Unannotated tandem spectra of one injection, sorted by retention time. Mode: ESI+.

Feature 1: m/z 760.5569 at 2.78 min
strong (>30%): 226.950 758.562 758.585
medium (5-30%): 198.954 484.869 362.915 568.828 280.909 284.961 396.837 625.478 301.211 239.241 329.239 558.887 758.932 434.865 236.147 310.899 576.875 758.526 258.075 261.027 293.862 371.893 474.880 515.149 660.817 272.950 356.070 642.812 253.936 659.185 753.461 219.078 326.951

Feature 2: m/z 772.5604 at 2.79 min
strong (>30%): 226.952 461.210
medium (5-30%): 281.897 470.906 424.902 371.158 635.849 636.795 499.827 467.874 226.975 378.847 518.929 572.847 637.854 294.872 670.834 661.155 490.855 565.707 205.065 413.949 688.842 256.963 242.010 772.556 485.206 401.895 455.921 478.816 503.245 660.777 721.519 284.953 600.847 655.866

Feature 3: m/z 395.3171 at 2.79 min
strong (>30%): 195.124
medium (5-30%): 196.127 197.133 329.247 336.923 198.956 226.952 302.234 322.911 244.926 378.323 245.960 366.317 270.223 201.171 294.886 354.826 335.094 261.990 229.196 282.208 202.992 227.142 268.181 282.967 285.843 304.981 381.910 206.959 295.047 315.211 334.909 360.300 230.900 255.906 275.976

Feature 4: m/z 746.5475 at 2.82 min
strong (>30%): 631.566 226.950 632.569
medium (5-30%): 631.597 633.571 362.923 449.306 631.633 337.277 198.960 631.658 633.620 603.522 263.261 267.941 370.972 386.852 417.238 619.858 263.250 559.852 220.933 370.329 498.897
weak (<5%): 744.537 346.942 447.803 242.923 245.216 280.922 631.173 295.920 345.861 442.838 622.808 632.669

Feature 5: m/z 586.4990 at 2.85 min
strong (>30%): 226.952 371.228 286.926 472.904 473.928 198.955
medium (5-30%): 556.813 214.931 402.921 412.926 391.921 246.946 399.908 324.289 496.786 559.024 243.947 497.848 471.187 399.370 226.969 398.877 406.940 449.697 474.923 490.833 199.126 225.029 400.322 453.865 482.862 584.473 444.992 474.906 566.826 298.909

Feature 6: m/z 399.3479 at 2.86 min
strong (>30%): 381.345 297.260 262.924 303.925 227.181 231.167
medium (5-30%): 201.166 245.189 305.922 213.160 219.178 216.181 340.873 397.332 233.189 355.900 255.207 215.177 241.196 286.922 329.242 296.300 355.005 367.340 260.217 339.304 273.218 299.168 321.891 215.219 216.145 259.210 301.044 314.964 337.978 194.921

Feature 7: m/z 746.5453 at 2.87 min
strong (>30%): 603.536 631.570 604.540 744.558 632.572
medium (5-30%): 226.951 746.556 605.534 633.569 263.240 337.275 605.553 631.638 306.280 267.929 242.928 604.593 631.612 267.268 307.280 744.621 631.631 632.616 467.305
weak (<5%): 341.301 418.238 744.500 243.099 631.646 730.539 200.955 603.711 369.339 611.798 296.881 604.851

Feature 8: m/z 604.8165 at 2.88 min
strong (>30%): 226.947 536.845 198.955 305.924 362.926 602.547
medium (5-30%): 423.894 226.961 468.849 481.887 495.881 477.913 439.891 336.925 264.987 333.946 466.064 536.550 382.967 454.788 399.095 329.163 465.988 595.437 394.931 409.953 482.899 544.626 588.291 336.952 430.370 534.850 539.133 216.935 310.897 432.815

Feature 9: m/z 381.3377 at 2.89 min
strong (>30%): 286.924 333.044 195.131
medium (5-30%): 297.259 244.998 226.897 246.945 365.394 206.015 298.930 345.227 279.950 222.926 259.980 274.254 236.914 305.977 328.269 331.918 334.050 213.171 244.048 244.895 249.913 279.008 310.932 283.050 214.983 244.119 250.959 270.236 335.209 337.987 218.874 232.863 253.190

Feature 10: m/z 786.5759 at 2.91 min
strong (>30%): 226.951 784.584 524.375 226.974
medium (5-30%): 783.566 603.533 504.249 783.583 242.920 443.250 198.953 362.943

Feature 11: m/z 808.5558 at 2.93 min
strong (>30%): 625.522 603.537 749.503 226.952 626.523
medium (5-30%): 604.536 750.533 788.523 604.557 465.250 469.259 216.934 625.576 761.756 432.870 553.831 330.903 627.517 603.575 805.505 263.242 805.675 198.956 281.902 413.339 604.800 226.981 243.941 806.587 466.874 573.847 498.822 606.794 768.660 801.947 464.859

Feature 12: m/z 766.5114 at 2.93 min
strong (>30%): 226.951 625.519 603.537 604.530
medium (5-30%): 626.513 362.930 198.960 263.236 288.928 329.248 589.670 243.930 329.235 461.260 245.225 651.859 723.497 591.808 404.892 439.220 685.973 225.921 256.955 268.839 743.682 744.826 283.965 504.940 718.841 220.074 462.281 474.783 520.964 644.514 215.151 357.137

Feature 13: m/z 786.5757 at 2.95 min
strong (>30%): 502.332 506.363 784.584 226.953 524.363 603.534 525.364

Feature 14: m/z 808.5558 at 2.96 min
strong (>30%): 625.515 603.538 626.520 749.512 226.952
medium (5-30%): 604.550 465.236 604.533 750.524 627.525 749.487 603.572 751.496 625.620 750.504 262.920 605.543 415.945 603.617 721.657 749.562 347.893 267.270 753.237 288.933 805.551 200.955 604.602 750.545 720.626 430.863 465.260 319.260 505.698 594.817
weak (<5%): 606.542

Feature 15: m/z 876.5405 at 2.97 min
strong (>30%): 749.515 226.951 808.590 625.519 808.562 809.587 626.521 750.505
medium (5-30%): 810.594 809.613 603.529 604.541 808.643 626.542 627.519 288.920 413.321 469.272 844.783 466.246 874.920 525.299 279.924 546.838 808.684 218.925 304.900 603.546 749.553 294.919 465.229 625.495 603.509 813.925 717.869 263.253

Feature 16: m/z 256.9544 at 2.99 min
strong (>30%): 213.057 201.922 228.101 200.147 197.116 213.030 227.020 221.193 225.071 233.283 210.151 218.763 250.176 212.010 222.113 226.806 231.780

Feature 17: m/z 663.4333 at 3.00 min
strong (>30%): 226.953 495.272 439.209 383.139 607.394 496.282 226.968 200.953 440.207
medium (5-30%): 402.922 607.375 496.310 214.926 296.971 520.811 256.957 362.927 606.834 441.028 618.792 284.957 657.370 313.726 608.376 608.406 541.868 645.306 363.880 238.068 391.229 201.069 237.971 248.873 428.951 479.883 495.876

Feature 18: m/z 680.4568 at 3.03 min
strong (>30%): 495.267 663.455 664.455 439.202 551.331 496.273
medium (5-30%): 496.254 552.335 665.458 383.140 607.390 440.207 608.392 226.955 551.373 663.529 495.317 663.556
weak (<5%): 440.227 496.326 256.972 497.287 552.392 608.429 611.373 664.501 288.924 307.113 472.909 552.421 610.834 363.172 495.365 327.089 405.908 262.935

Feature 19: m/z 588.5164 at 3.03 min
strong (>30%): 226.952 286.923 588.523 454.974 242.933 430.916 246.946 272.938 216.929 383.909 354.908 382.880 386.958 520.880 475.517 468.795 340.880 361.868
medium (5-30%): 284.956 286.960 549.137 274.962 402.893 567.759 226.972 476.195 285.142 346.938 464.885 494.902 233.955 239.004 330.910 359.145 586.840 288.988

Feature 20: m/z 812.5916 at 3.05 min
strong (>30%): 226.952
medium (5-30%): 810.577 808.591 288.919 809.588 292.920 724.834 385.181 568.785 653.185 626.515 256.970 364.940 495.823 634.840 379.918 430.174 560.880 200.956 362.935 396.899 242.946 456.759 342.796 537.860 701.820 326.162 687.846 780.773 506.851 533.806 560.839 698.798 280.898 599.482 316.860

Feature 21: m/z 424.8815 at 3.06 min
strong (>30%): 239.147 220.938 288.924
medium (5-30%): 239.192 288.912 195.125 195.118 363.893 331.920 245.116 294.931 310.805 331.935 269.944 285.877 268.949 289.017 391.147 348.960 353.861 361.283 394.940 206.099 221.945 280.229 282.923 297.811 327.865 347.934 349.063 405.281 271.973 297.970 423.367 220.960 241.155

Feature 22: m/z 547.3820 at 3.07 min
strong (>30%): 305.140 306.146
medium (5-30%): 323.157 226.954 489.816 288.926 211.027 200.953 324.148 367.911 198.961 305.168 370.909 336.812 471.816 424.357 327.845
weak (<5%): 228.994 360.897 392.911 431.913 286.253 286.833 472.807 330.843 348.943 474.860 259.780 290.913 332.839 421.882 434.913 492.837 195.017 255.008 272.912

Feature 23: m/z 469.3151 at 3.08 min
strong (>30%): 283.177 262.923 254.891 330.908 283.160 331.915
medium (5-30%): 305.875 197.135 255.111 303.918 422.794 220.931 239.926 272.900 294.923 355.906 387.989 211.204 235.042 338.848 234.935 250.942 254.034 301.806 383.315 406.891 411.176 451.415 453.333 288.921 295.802 390.953 194.934 198.993 326.904 334.946

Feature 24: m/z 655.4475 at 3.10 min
strong (>30%): 226.948 288.919 198.950 200.960 272.936 646.748 385.175 588.309 300.916 464.268 630.595 295.952 532.943 196.965 353.041 582.240 588.068
medium (5-30%): 217.093 300.996 498.826 221.140 380.133 534.560 593.918 647.906 266.917 366.120 393.135 401.925 460.864 488.838 639.502 306.242 352.963 246.933 448.954

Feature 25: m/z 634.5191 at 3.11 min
strong (>30%): 337.275 599.504 600.506
medium (5-30%): 617.515 338.276 618.517 339.286 226.952 263.237 599.544 601.513 600.554 261.218
weak (<5%): 340.287 619.521 337.330 335.257 264.240 599.585 245.217

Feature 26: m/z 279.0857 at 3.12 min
strong (>30%): 201.046 219.055
medium (5-30%): 202.050 238.049 266.908 220.931 237.042 220.047 226.847 203.030 205.023 213.010 214.924 212.140 202.073 202.012 202.977 205.010 207.128 235.160 212.938 219.171 259.035 259.067 217.035 202.996 233.071 197.133 208.886

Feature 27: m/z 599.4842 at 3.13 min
strong (>30%): 226.950 242.925 288.922 597.350 198.963 337.272 284.962 362.923 204.916 198.955 415.261 472.921 330.916 492.896
medium (5-30%): 231.116 256.968 519.863 300.926 480.829 328.988 369.702 492.823 272.951 298.081 394.891 484.829 522.814 324.853 497.920 527.807 533.191 245.166 356.912 565.223 258.981 285.152

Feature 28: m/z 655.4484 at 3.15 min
strong (>30%): 226.951 288.927
medium (5-30%): 246.942 356.917 404.912 482.933 550.894 354.918 637.313 403.225 218.924 532.813 288.960 496.957 582.221 337.267 288.252 424.909 328.134 508.755 517.104 540.899 363.051 414.906 448.179 453.167 653.508 220.933 338.964 385.188 426.944 454.860 474.920 509.895 530.621 627.922

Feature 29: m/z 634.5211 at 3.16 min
strong (>30%): 337.274 599.504
medium (5-30%): 617.517 338.280 600.507 263.240 618.522 618.500 339.290
weak (<5%): 335.258 245.223 337.319 337.325 226.952 601.519 261.221

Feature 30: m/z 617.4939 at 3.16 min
strong (>30%): 226.950
medium (5-30%): 288.919 599.504 452.913 355.901 262.921 272.940 434.903 399.890 441.409 336.955 350.922 354.899 419.985 614.483 226.052 213.111 375.886 397.231 214.169 222.940 306.971 341.047 407.914 442.889 511.954 560.806 231.156 346.870 375.091 502.860 226.992 281.309 303.190 310.308 414.872

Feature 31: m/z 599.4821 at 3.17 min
strong (>30%): 226.950 299.260 337.284 200.952 398.895 270.947 392.951 415.242 550.871 521.863 492.850 242.927 401.151 320.830 256.963 471.329 452.892 262.927 584.469 224.944 552.931 204.909 272.950 504.878 509.231 533.831 228.971 337.269 520.377 310.897 429.903 446.912 461.928 465.866 494.871 559.194

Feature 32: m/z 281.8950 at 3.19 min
strong (>30%): 280.096 250.180
medium (5-30%): 214.926 197.008 221.095 236.983 280.152 204.944 219.067 260.926 201.047 203.121 227.177 200.949 201.114 243.957 239.056 241.098 236.999 202.055 197.890 280.131 206.154 236.015 236.877 241.957 254.994 255.901 238.936 254.972 207.100 228.253 196.914 195.910 196.094 210.953

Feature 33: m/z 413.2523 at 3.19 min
strong (>30%): 397.343
medium (5-30%): 398.348 331.919 278.890 397.380 278.902 222.920 272.940 385.889 396.423 210.147 255.218 384.194 379.936 196.865 306.995 226.953 303.137 394.873 215.174 277.058 340.756 382.955 218.132 271.170 284.943 293.915 211.146 286.928 318.946 320.942 351.926 198.969 274.211 354.997 379.339

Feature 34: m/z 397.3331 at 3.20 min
strong (>30%): 262.917 226.952 347.951 370.937 356.975
medium (5-30%): 386.896 272.899 282.072 202.964 320.994 258.939 244.952 253.244 271.201 305.262 273.211 341.927 201.953 254.197 298.263 357.172 260.894 282.959 295.889 357.884 232.060 256.217 260.931 323.913 327.901 370.262 215.048 221.853 225.163 226.893 326.873

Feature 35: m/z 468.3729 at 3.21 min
strong (>30%): 283.175 262.924
medium (5-30%): 284.178 423.897 292.924 466.534 314.934 353.901 355.905 240.170 454.850 433.784 308.927 371.946 209.889 219.176 313.886 226.944 355.893 374.939 262.938 332.949 379.035 423.323 220.138 236.999 354.913 380.915 428.793 459.895 199.146 200.951 208.881 270.040 332.920 381.014

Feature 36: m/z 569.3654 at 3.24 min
strong (>30%): 226.950 284.302 288.924 550.565
medium (5-30%): 371.259 417.852 388.925 270.959 227.959 371.237 362.931 501.860 392.948 226.936 252.958 295.954 423.884 308.885 320.942 430.891 362.914 498.841 272.124 430.285 502.852 265.196 304.882 266.278 334.822 457.262 469.804 356.920 539.299 363.929 485.827 324.936

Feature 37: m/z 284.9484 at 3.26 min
strong (>30%): 251.183 251.199 214.924 252.239 282.970 265.147 250.000 207.135 251.962 250.169 195.037 221.042 213.131 242.923 256.968 213.006 227.939 243.056 269.253
medium (5-30%): 195.094 267.270 197.918 252.937 282.172 198.155 223.210 224.954 272.804 226.951 229.966 217.012 238.966 240.989

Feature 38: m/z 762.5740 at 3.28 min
strong (>30%): 226.953 599.502
medium (5-30%): 645.588 467.063 645.596 600.504 649.907 514.819 200.949 253.243 649.833 256.959 646.575 735.685 216.924 292.940 575.503 614.325 627.870 670.785 717.176 646.353 294.939 646.592 420.883 613.324 211.937 315.896 324.919 512.966 743.661 649.392 719.752

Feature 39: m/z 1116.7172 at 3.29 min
strong (>30%): 694.672 695.674
medium (5-30%): 954.703 955.723 696.680 955.702
weak (<5%): 694.751 226.954 328.319 676.660

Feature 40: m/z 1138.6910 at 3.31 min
strong (>30%): 445.071
medium (5-30%): 283.020 446.078 976.695 226.952 716.636 976.663 716.660 977.717 447.076
weak (<5%): 976.749 735.680 284.956 976.639 294.941 445.037 233.071 695.451 785.537 1081.879 331.879 977.642 353.945 1108.215 1075.906 1136.957 696.698 996.719 1013.764 1047.654 1137.077 227.002 227.958 694.386 990.744 447.204
